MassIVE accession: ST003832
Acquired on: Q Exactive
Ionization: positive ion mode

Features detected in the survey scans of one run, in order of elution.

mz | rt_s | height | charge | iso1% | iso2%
97.029 | 731 | 7.7e4 | - | - | -
100.112 | 731 | 7.6e4 | - | - | -
97.027 | 731 | 6.8e4 | - | - | -
184.108 | 731 | 5.8e4 | - | - | -
563.949 | 731 | 5.6e4 | - | - | -
194.016 | 731 | 5.3e4 | - | - | -
191.012 | 731 | 5.2e4 | - | - | -
711.126 | 731 | 4.8e4 | - | - | -
524.956 | 731 | 4.3e4 | - | - | -
522.933 | 731 | 3.9e4 | - | - | -
444.031 | 732 | 2.4e5 | 1 | 12 | -
323.058 | 732 | 1.3e5 | - | - | -
320.054 | 732 | 1.2e5 | - | - | -
569.954 | 732 | 8.8e4 | 1 | 27 | -
215.081 | 732 | 8.4e4 | - | - | -
363.051 | 732 | 8.3e4 | - | - | -
528.927 | 732 | 8.1e4 | 1 | 32 | 24
360.047 | 732 | 7.8e4 | - | - | -
561.969 | 732 | 4.9e4 | - | - | -
312.092 | 732 | 4.7e4 | - | - | -
604.922 | 732 | 4.7e4 | - | - | -
621.937 | 734 | 5.3e4 | - | - | -
84.044 | 735 | 7.1e4 | - | - | -
189.160 | 737 | 1.3e5 | - | - | -
528.942 | 737 | 9.0e4 | - | - | -
365.082 | 737 | 7.2e4 | - | - | -
142.939 | 737 | 5.3e4 | - | - | -
243.026 | 737 | 3.9e4 | - | - | -
466.013 | 737 | 3.7e4 | - | - | -
310.008 | 738 | 8.6e4 | - | - | -
292.982 | 738 | 5.0e4 | - | - | -
307.077 | 740 | 8.5e4 | - | - | -
384.077 | 741 | 2.0e5 | 1 | 17 | 15
389.032 | 741 | 1.3e5 | 1 | 16 | -
698.970 | 741 | 5.5e4 | 1 | 36 | -
215.016 | 743 | 2.8e5 | 1 | 7 | -
297.056 | 743 | 2.5e5 | 1 | 17 | 14
236.998 | 743 | 1.0e5 | - | - | -
341.003 | 743 | 6.4e4 | - | - | -
331.007 | 743 | 4.5e4 | - | - | -
256.030 | 744 | 1.2e5 | - | - | -
369.249 | 746 | 1.6e5 | 1 | 20 | -
176.140 | 748 | 8.3e4 | - | - | -
505.961 | 749 | 4.0e5 | - | - | -
546.988 | 749 | 2.0e5 | 1 | 20 | -
606.085 | 749 | 1.1e5 | 1 | 18 | -
697.987 | 749 | 4.0e4 | - | - | -
505.975 | 751 | 1.3e5 | - | - | -
507.962 | 751 | 7.8e4 | - | - | -
522.988 | 751 | 7.7e4 | 1 | 22 | -
356.075 | 751 | 5.5e4 | - | - | -
116.071 | 752 | 3.1e5 | - | - | -
527.941 | 752 | 1.2e5 | - | - | -
115.087 | 752 | 7.2e4 | - | - | -
543.959 | 752 | 3.7e4 | - | - | -
188.055 | 757 | 2.2e5 | 1 | 9 | -
112.051 | 757 | 6.7e4 | - | - | -
404.025 | 757 | 3.5e4 | - | - | -
362.071 | 758 | 6.9e4 | - | - | -
400.089 | 758 | 3.6e4 | - | - | -
328.075 | 760 | 3.2e5 | 1 | 11 | -
271.006 | 760 | 1.2e5 | - | - | -
384.053 | 760 | 9.5e4 | 1 | 16 | -
286.980 | 760 | 7.6e4 | - | - | -
344.049 | 760 | 6.3e4 | - | - | -
266.050 | 760 | 5.6e4 | - | - | -
306.093 | 761 | 3.7e5 | 1 | 12 | -
292.988 | 761 | 2.5e5 | - | - | -
263.087 | 761 | 7.7e4 | - | - | -
221.003 | 763 | 5.8e4 | - | - | -
308.962 | 763 | 4.0e4 | - | - | -
392.082 | 764 | 6.3e4 | - | - | -
314.970 | 764 | 4.5e4 | - | - | -
144.102 | 766 | 1.6e5 | - | - | -
330.073 | 766 | 4.2e4 | - | - | -
144.102 | 771 | 1.8e5 | 1 | 10 | -
424.102 | 771 | 1.3e5 | 1 | 16 | -
402.087 | 771 | 3.6e4 | - | - | -
340.063 | 772 | 7.0e4 | - | - | -
199.143 | 772 | 6.1e4 | - | - | -
357.063 | 772 | 3.7e4 | - | - | -
202.119 | 772 | 3.6e4 | - | - | -
146.165 | 775 | 3.7e5 | - | - | -
328.057 | 777 | 4.0e5 | 1 | 11 | 3
129.139 | 777 | 8.9e4 | - | - | -
177.033 | 777 | 6.6e4 | - | - | -
142.948 | 777 | 5.8e4 | - | - | -
344.031 | 777 | 5.3e4 | - | - | -
231.043 | 777 | 3.6e4 | - | - | -
350.039 | 778 | 5.5e4 | - | - | -
309.079 | 780 | 1.1e5 | - | - | -
164.930 | 780 | 3.5e4 | - | - | -
988.823 | 786 | 5.9e4 | - | - | -
617.946 | 788 | 3.6e4 | - | - | -
545.968 | 791 | 2.8e5 | 1 | 28 | -
545.983 | 791 | 1.4e5 | - | - | -
598.068 | 791 | 9.4e4 | - | - | -
561.944 | 791 | 4.6e4 | - | - | -
643.943 | 791 | 4.3e4 | - | - | -
586.994 | 792 | 3.2e5 | 1 | 27 | 20
